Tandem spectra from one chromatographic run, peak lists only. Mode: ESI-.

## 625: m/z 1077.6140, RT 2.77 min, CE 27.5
MZ: 91.975,167.028,303.234,558.284,642.677
RelativeIntensity: 999,157,594,258,178

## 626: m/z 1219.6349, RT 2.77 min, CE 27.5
MZ: 91.974,112.987,162.005,173.832,213.997,367.395,488.760,715.905
RelativeIntensity: 207,999,138,141,137,136,141,156

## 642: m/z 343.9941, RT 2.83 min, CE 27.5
MZ: 91.973,96.969,103.922,104.929,137.098,158.964,179.146,203.143,227.985,245.996,256.015,300.005,337.806,343.995
RelativeIntensity: 210,65,206,85,64,158,72,67,294,148,565,999,70,758

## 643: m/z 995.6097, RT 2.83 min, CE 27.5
MZ: 75.086,75.896,91.977,121.066,260.147,269.989,279.232,319.230,455.755,473.012,931.652
RelativeIntensity: 203,205,999,193,236,229,991,222,283,223,252

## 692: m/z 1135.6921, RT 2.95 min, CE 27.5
MZ: 91.977,224.070,252.223,286.079,305.249,305.285,440.370,479.288,530.326,789.495
RelativeIntensity: 93,59,32,37,999,53,38,36,605,45

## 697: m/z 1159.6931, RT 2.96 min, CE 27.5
MZ: 91.975,305.249,329.250,530.328,530.393,554.324
RelativeIntensity: 198,999,834,671,139,623

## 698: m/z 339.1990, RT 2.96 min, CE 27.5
MZ: 84.996,91.976,183.014,339.200
RelativeIntensity: 5,18,22,999

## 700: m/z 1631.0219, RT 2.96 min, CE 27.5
MZ: 117.582,124.865,180.052,227.506,255.233,305.249,313.157,343.313,480.314,482.368,518.095,520.985,530.324,644.319
RelativeIntensity: 183,167,204,238,594,945,240,256,284,308,286,255,999,316

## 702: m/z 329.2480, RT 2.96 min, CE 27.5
MZ: 91.975,96.994,105.018,115.147,122.962,133.014,152.986,155.016,175.022,222.878,231.013,309.041,311.021,329.247
RelativeIntensity: 380,704,251,210,228,273,335,744,599,216,999,729,286,539

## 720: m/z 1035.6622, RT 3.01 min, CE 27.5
MZ: 91.973,91.979,150.095,161.817,205.014,224.070,242.081,255.206,255.233,480.310
RelativeIntensity: 50,26,13,14,14,54,16,29,999,740

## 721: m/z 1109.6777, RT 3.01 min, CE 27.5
MZ: 91.978,224.070,255.211,255.233,305.248,314.757,329.214,329.249,346.043,480.312,490.291,554.328,624.573,814.126
RelativeIntensity: 267,149,166,917,170,133,133,870,131,746,155,999,170,146

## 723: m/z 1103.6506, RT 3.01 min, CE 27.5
MZ: 91.972,91.979,112.987,117.868,200.119,255.233,480.310,622.213,806.907,999.642,1011.928
RelativeIntensity: 298,269,999,78,66,140,117,83,76,73,79

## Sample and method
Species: Mus musculus
Instrument: Thermo Q Exactive Orbitrap
Study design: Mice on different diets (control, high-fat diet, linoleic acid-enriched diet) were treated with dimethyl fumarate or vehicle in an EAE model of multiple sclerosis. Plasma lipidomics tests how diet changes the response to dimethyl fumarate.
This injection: material: blood plasma; treatment: dimethyl fumarate; medium: linoleic acid-enriched diet; chromatography: Reversed phase; Thermo Acclaim C30 (150 x 2.1mm,3um); sample source: Plasma
Project: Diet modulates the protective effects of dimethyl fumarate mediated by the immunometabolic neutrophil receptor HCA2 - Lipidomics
